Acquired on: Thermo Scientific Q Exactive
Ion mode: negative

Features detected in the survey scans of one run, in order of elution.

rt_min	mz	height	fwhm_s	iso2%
11.64	199.969	5.4e5	8	-
11.64	105.019	3.6e5	7	-
11.64	357.108	3.4e5	10	-
11.64	111.020	2.1e5	33	-
11.64	183.974	1.5e5	8	-
11.64	221.066	1.4e5	5	-
11.64	227.086	1.2e5	6	-
11.64	499.050	6.6e5	6	-
11.64	341.113	1.7e5	5	-
11.64	130.039	1.2e5	5	-
11.64	287.034	1.1e5	7	-
11.64	126.047	9.4e4	5	-
11.65	108.029	5.2e5	8	-
11.65	106.981	3.6e5	6	-
11.65	749.079	2.1e5	5	31
11.65	150.023	1.7e5	6	-
11.65	874.093	1.3e5	5	-
11.65	80.965	9.2e4	6	-
11.65	125.004	5.1e5	6	-
11.65	501.046	1.1e5	6	-
11.66	118.076	6.1e5	13	-
11.66	624.065	2.8e5	6	-
11.66	374.036	9.7e4	6	-
11.66	83.025	4.7e5	2	-
11.66	173.093	1.7e5	6	-
11.66	263.068	1.3e5	6	-
11.66	626.061	9.3e4	2	-
11.67	73.029	3.4e5	3	-
11.67	423.174	1.7e5	9	-
11.67	279.094	1.2e5	6	-
11.67	482.123	9.5e4	10	-
11.69	117.068	5.5e5	11	-
11.69	145.014	3.8e5	7	-
11.69	279.192	1.2e5	11	-
11.69	185.154	1.1e5	2	-
11.69	117.033	1.0e5	6	-
11.69	83.025	5.1e5	1	-
11.69	184.994	9.6e4	3	-
11.70	145.014	3.8e5	8	-
11.70	118.078	1.8e5	12	-
11.70	521.032	1.4e5	9	-
11.70	309.109	1.2e5	6	-
11.71	309.087	2.2e5	8	-
11.71	130.135	9.9e4	4	-
11.71	254.106	9.2e4	9	-
11.71	105.989	6.1e5	8	-
11.71	83.025	5.4e5	5	-
11.71	167.013	2.0e5	17	-
11.71	485.633	9.5e4	11	-
11.72	136.051	4.5e5	3	-
11.72	272.999	9.8e4	5	-
11.73	312.086	1.2e5	9	-
11.73	114.936	9.4e4	14	-
11.73	130.040	1.0e5	10	-
11.74	89.024	5.1e5	2	-
11.74	124.051	4.0e5	3	-
11.74	208.984	3.6e5	5	-
11.75	123.964	2.5e5	3	-
11.75	89.043	3.3e5	4	-
11.77	91.031	2.7e5	4	-
11.77	146.966	6.0e5	10	-
11.77	89.024	4.7e5	1	-
11.77	100.030	2.3e5	5	-
11.78	301.151	4.1e5	15	-
11.78	74.999	2.4e5	5	-
11.78	312.988	9.1e4	21	-
11.79	89.024	4.7e5	2	-
11.79	91.031	3.7e5	1	-
11.79	259.129	2.8e5	18	-
11.79	292.060	2.8e5	7	-
11.79	121.972	1.1e5	18	-
11.79	94.030	3.0e5	1	-
11.80	83.025	5.0e5	4	-
11.80	166.062	3.6e5	5	-
11.80	72.993	2.8e5	9	-
11.80	518.101	2.8e5	7	-
11.80	103.003	2.6e5	6	-
11.80	248.193	1.7e5	6	-
11.80	92.005	1.4e5	6	-
11.80	244.971	1.3e5	4	-
11.81	74.999	3.0e5	2	-
11.81	115.003	2.5e5	4	-
11.82	92.063	1.2e5	4	-
11.83	173.056	3.8e5	7	-
11.83	215.032	1.2e5	10	-
11.83	247.943	1.2e5	6	-
11.84	116.112	7.6e5	3	-
11.84	105.989	4.6e5	33	-
11.84	74.999	3.6e5	1	-
11.84	248.197	2.0e5	7	-
11.84	137.986	9.3e4	17	-
11.84	103.022	9.2e4	5	-
11.84	185.157	5.9e5	4	-
11.84	306.040	3.6e5	6	-
11.84	73.020	3.0e5	6	-
11.84	227.067	2.7e5	19	-
11.84	135.971	2.4e5	74	-
11.84	245.221	1.9e5	6	-
11.84	359.140	1.1e5	7	-
11.85	115.040	3.3e5	2	-
11.85	184.996	6.6e5	2	-
11.85	87.027	2.2e5	6	-
11.85	171.066	1.4e5	11	-
11.86	244.975	2.0e5	2	-
11.86	220.948	1.2e5	2	-
11.86	182.971	9.1e4	13	-
11.86	83.025	4.2e5	3	-
11.87	122.975	5.1e5	16	-
11.87	134.047	2.7e5	4	-
11.87	124.991	1.5e5	23	-
11.87	167.013	1.5e5	7	-
11.87	103.003	3.2e5	4	-
11.87	245.218	2.6e5	3	-
11.87	248.195	2.4e5	3	-
11.87	116.033	2.1e5	1	-
11.87	448.212	1.2e5	8	-
11.87	92.007	1.1e5	2	-
11.87	159.066	1.0e5	21	-
11.87	244.979	1.0e5	2	-
11.88	77.015	9.9e4	9	-
11.88	100.030	5.8e5	6	-
11.88	139.043	1.7e5	7	-
11.89	167.997	1.6e5	34	-
11.91	223.056	1.4e5	4	-
11.91	348.086	4.7e5	27	-
11.91	92.063	3.2e5	1	-
11.91	74.044	1.8e5	1	-
11.91	118.083	1.3e5	1	-
11.91	153.058	1.2e5	6	-
11.92	117.037	6.9e5	6	-
11.92	83.025	3.5e5	28	-
11.92	116.032	3.5e5	3	-
11.92	139.043	1.7e5	4	-
11.93	73.020	4.3e5	5	-
11.93	87.027	3.1e5	5	-
11.93	134.047	3.0e5	3	-
11.93	89.024	5.4e5	5	-
11.93	248.197	2.5e5	9	-
11.93	130.134	1.0e5	18	-
11.94	72.993	3.5e5	3	-
11.94	76.039	2.8e5	9	-
11.95	116.112	2.9e5	2	-
11.95	74.044	2.1e5	2	-
11.95	118.083	1.6e5	1	-
11.95	105.072	1.1e5	1	-
11.96	73.020	4.8e5	2	-
11.96	153.058	1.7e5	5	-
11.96	367.153	1.2e5	20	-
11.96	317.129	1.1e5	9	-
11.96	334.127	1.1e5	18	-
11.96	195.051	5.0e5	50	-
11.97	247.950	2.1e5	6	-
11.97	94.038	1.9e5	9	-
11.97	139.043	1.6e5	2	-
11.97	277.087	1.7e5	29	-
11.97	165.019	1.0e5	15	-
11.98	366.149	8.0e5	31	-
11.98	73.029	4.0e5	21	-
11.98	72.993	4.3e5	4	-
11.98	259.076	3.7e5	31	-
11.98	167.013	1.1e5	3	-
11.99	131.044	6.3e5	10	-
11.99	73.020	6.0e5	2	-
11.99	101.060	2.3e5	77	-
12.00	123.004	1.9e5	8	-
12.00	220.945	1.6e5	17	-
12.00	198.060	1.6e5	43	-
12.00	94.980	6.6e5	2	-
12.00	118.083	1.7e5	3	-
12.01	73.020	6.3e5	3	-
12.01	247.944	2.3e5	6	-
12.01	103.003	4.6e5	8	-
12.03	74.003	2.8e5	6	-
12.03	72.993	3.7e5	2	-
12.05	87.027	5.0e5	3	-
12.05	92.005	4.4e5	11	-
12.05	139.043	1.4e5	5	-
12.05	249.076	1.2e5	24	-
12.06	72.993	3.7e5	2	-
12.06	76.039	3.5e5	4	-
12.06	123.092	1.9e5	5	-
12.06	225.054	1.2e5	21	-
12.06	73.029	4.1e5	7	-
12.06	134.047	2.7e5	1	-
12.06	377.146	1.6e5	41	-
12.06	200.068	1.1e5	27	-
12.07	103.003	5.3e5	4	-
12.07	166.995	1.8e5	9	-
12.07	105.003	1.8e5	5	-
12.07	316.170	2.1e5	34	-
12.07	128.071	2.0e5	25	-
12.08	246.028	1.3e5	7	-
12.08	184.151	1.1e5	19	-
12.08	74.003	3.1e5	2	-
12.08	117.033	2.3e5	32	-
12.08	248.192	1.4e5	4	-
12.09	94.980	6.6e5	5	-
12.10	369.152	1.8e5	24	-
12.10	72.993	3.5e5	2	-
12.10	183.991	1.2e5	14	-
12.10	433.114	1.2e5	6	-
12.11	147.030	1.1e5	24	-
12.11	525.663	1.0e5	6	-
12.11	94.980	6.5e5	2	-
12.11	85.999	6.4e5	5	-
12.11	103.003	5.4e5	13	-
12.11	187.097	1.9e5	6	-
12.11	223.056	1.9e5	3	-
12.11	152.046	1.4e5	5	-
12.12	74.003	3.3e5	8	-
12.12	241.011	1.1e5	6	-
12.12	148.995	1.1e5	8	-
12.12	76.039	3.5e5	4	-
12.12	244.022	2.2e5	7	-
12.12	117.999	2.2e5	3	-
12.13	73.020	7.4e5	5	-
12.13	89.024	5.7e5	9	-
12.13	149.114	1.2e5	9	-
12.13	244.971	4.2e5	8	-
12.13	72.993	3.7e5	3	-
12.13	393.141	9.2e4	6	-
12.14	152.046	1.4e5	3	-
12.14	156.027	1.3e5	22	-
12.14	524.656	1.1e5	4	-
12.14	350.109	4.1e5	17	-
12.15	107.042	1.0e5	24	-
12.15	73.020	7.4e5	3	-
12.15	118.081	2.5e5	11	-
12.15	105.002	1.8e5	3	-
12.15	125.052	1.6e5	28	-
12.16	242.051	1.4e5	42	-
12.16	139.043	1.2e5	7	-
12.17	73.029	4.4e5	5	-
12.17	134.047	3.4e5	3	-
12.17	373.163	2.9e5	27	-
12.17	143.023	2.9e5	47	-
12.17	118.000	2.7e5	4	-
12.17	166.996	2.2e5	26	-
12.17	220.949	2.1e5	24	-
12.17	105.003	2.0e5	6	-
12.17	104.062	1.8e5	30	-
12.17	152.046	1.5e5	2	-
12.17	242.087	1.4e5	27	-
12.17	148.997	1.4e5	9	-
12.17	183.992	1.4e5	14	-
12.17	92.006	6.1e5	6	-
12.17	115.040	4.0e5	33	-
12.17	245.223	3.1e5	5	-
12.18	89.024	6.3e5	3	-
12.19	87.027	6.5e5	12	-
12.19	246.064	1.4e5	39	-
12.19	116.032	1.2e5	13	-
12.19	229.065	1.1e5	25	-
12.19	193.035	9.3e4	31	-
12.19	120.056	2.6e5	28	-
12.19	191.019	1.7e5	51	-
12.20	135.030	3.4e5	32	-
12.20	134.047	2.9e5	2	-
12.20	102.046	2.6e5	33	-
12.20	91.058	1.4e5	13	-
12.20	120.045	1.3e5	32	-
12.20	287.090	1.3e5	32	-
12.20	378.140	4.0e5	34	-
12.20	479.258	2.2e5	28	-
12.20	327.087	2.1e5	37	-
12.20	86.051	1.2e5	13	-
12.20	99.027	1.1e5	23	-
12.21	435.608	1.5e5	4	-
12.21	524.656	1.0e5	1	-
12.22	89.024	6.0e5	2	-
12.22	182.066	3.9e5	33	-
12.22	243.090	2.4e5	30	-
12.22	439.169	1.2e5	6	-
12.22	564.228	1.7e5	36	-
12.22	537.664	1.0e5	2	-
12.22	371.385	9.5e4	24	-
12.23	327.100	5.1e5	36	-
12.23	94.038	2.5e5	26	-
12.23	130.041	1.3e5	3	-
12.23	219.046	9.5e4	6	-
12.23	231.081	7.5e5	32	-
12.23	565.228	4.4e5	38	-
12.23	267.079	2.6e5	43	-
12.23	309.131	2.2e5	28	-
12.23	314.118	2.2e5	36	-
12.23	77.015	2.0e5	21	-
12.23	105.073	1.9e5	12	-
12.23	167.136	1.9e5	11	-
12.23	381.149	1.3e5	33	-
12.23	151.059	1.2e5	24	-
12.23	417.321	9.4e4	3	-
12.24	179.056	6.9e5	32	-
12.24	92.006	6.1e5	3	-
12.24	250.075	5.7e5	46	-
12.24	89.024	5.4e5	2	-
12.24	431.180	3.5e5	27	-
12.24	118.000	2.6e5	4	-
12.24	123.005	2.4e5	4	-
12.24	105.004	2.2e5	5	-
12.24	232.077	2.0e5	30	-
12.24	186.076	1.7e5	16	-
12.24	148.997	1.3e5	5	-
12.24	249.068	1.3e5	34	-
12.24	300.139	1.1e5	3	-
12.24	209.060	1.1e5	6	-
12.24	222.046	5.1e5	36	-
12.24	186.080	2.8e5	32	-
12.24	205.083	1.4e5	7	-
12.24	307.113	9.8e4	10	-
12.24	370.928	9.4e4	11	-
12.25	76.039	3.9e5	4	-
12.25	372.163	1.1e5	5	-
12.25	153.058	2.5e5	17	-
12.25	130.041	1.4e5	6	-
12.26	92.063	5.7e5	4	-
12.26	152.055	9.8e4	12	-
12.26	73.020	7.6e5	8	-
12.26	134.047	3.5e5	6	-
12.26	135.048	3.3e5	30	-
12.27	89.024	6.2e5	8	-
12.27	92.062	6.0e5	1	-
12.27	248.195	2.7e5	27	-
12.27	247.943	2.1e5	7	-
12.27	118.082	2.6e5	12	-
12.27	167.134	2.0e5	10	-
12.27	152.046	1.8e5	5	-
12.27	88.039	1.5e5	28	-
12.28	76.039	4.2e5	5	-
12.28	74.044	3.3e5	10	-
12.28	149.114	1.2e5	10	-
12.28	85.999	6.3e5	9	-
12.28	117.019	6.2e5	3	-
12.28	244.977	5.0e5	3	-
12.28	247.949	2.3e5	9	-
12.28	166.998	1.9e5	7	-
12.28	293.114	1.1e5	6	-
12.28	116.034	9.2e4	6	-
12.29	87.027	5.5e5	7	-
12.29	73.029	4.2e5	4	-
12.29	115.076	2.1e5	69	-
12.29	89.015	1.6e5	31	-
12.29	156.027	1.4e5	23	-
12.29	223.019	1.2e5	12	-
12.30	261.092	9.7e4	4	-
12.30	110.045	2.0e5	23	-
12.30	113.024	1.4e5	34	-
12.30	249.076	1.0e5	16	-
12.31	77.015	2.2e5	16	-
12.31	72.993	3.2e5	4	-
12.31	153.058	2.5e5	9	-
12.31	137.027	1.3e5	29	-
12.31	134.036	1.3e5	27	-
12.31	211.072	1.3e5	34	-
12.33	134.047	3.0e5	8	-
12.33	152.046	1.8e5	6	-
12.34	239.077	2.3e5	33	-
12.34	389.290	2.3e5	58	-
12.34	243.081	2.2e5	26	-
12.34	165.040	2.0e5	22	-
12.34	183.060	3.7e5	31	-
12.34	114.056	3.1e5	23	-
12.34	103.022	3.1e5	31	-
12.35	248.199	2.3e5	6	-
12.35	121.032	1.5e5	26	-
12.36	169.070	2.0e5	33	-
12.36	73.029	4.6e5	2	-
12.36	245.217	2.6e5	11	-
12.37	244.970	2.1e5	6	-
12.37	74.002	1.5e5	7	-
12.37	73.020	5.9e5	2	-
12.38	72.993	2.4e5	10	-
12.38	414.164	2.2e5	12	-
12.38	147.030	9.7e4	10	-
12.39	105.989	5.1e5	2	-
12.39	76.039	4.1e5	6	-
12.39	119.976	3.6e5	22	-
12.39	114.056	3.6e5	3	-
12.39	227.086	4.7e5	44	-
12.39	152.046	1.8e5	11	-
12.39	223.056	1.7e5	3	-
12.39	248.193	1.6e5	10	-
12.40	112.040	1.6e5	8	-
12.40	228.081	4.1e5	17	-
12.41	129.019	1.1e5	12	-
12.41	200.020	7.1e5	7	-
12.41	92.063	4.2e5	3	-
12.41	114.056	3.9e5	8	-
12.42	197.040	1.6e5	31	-
12.42	129.092	1.5e5	79	-
12.42	131.044	6.1e5	2	-
12.42	105.989	5.1e5	2	-
12.42	146.966	4.7e5	3	-
12.42	117.075	3.4e5	55	-
12.42	156.030	1.7e5	6	-
12.43	92.006	3.8e5	1	-
12.44	168.041	1.1e5	20	-
12.45	76.039	2.7e5	7	-
12.46	125.018	5.1e5	16	-
12.46	393.133	3.3e5	9	-
12.46	521.100	1.1e5	11	-
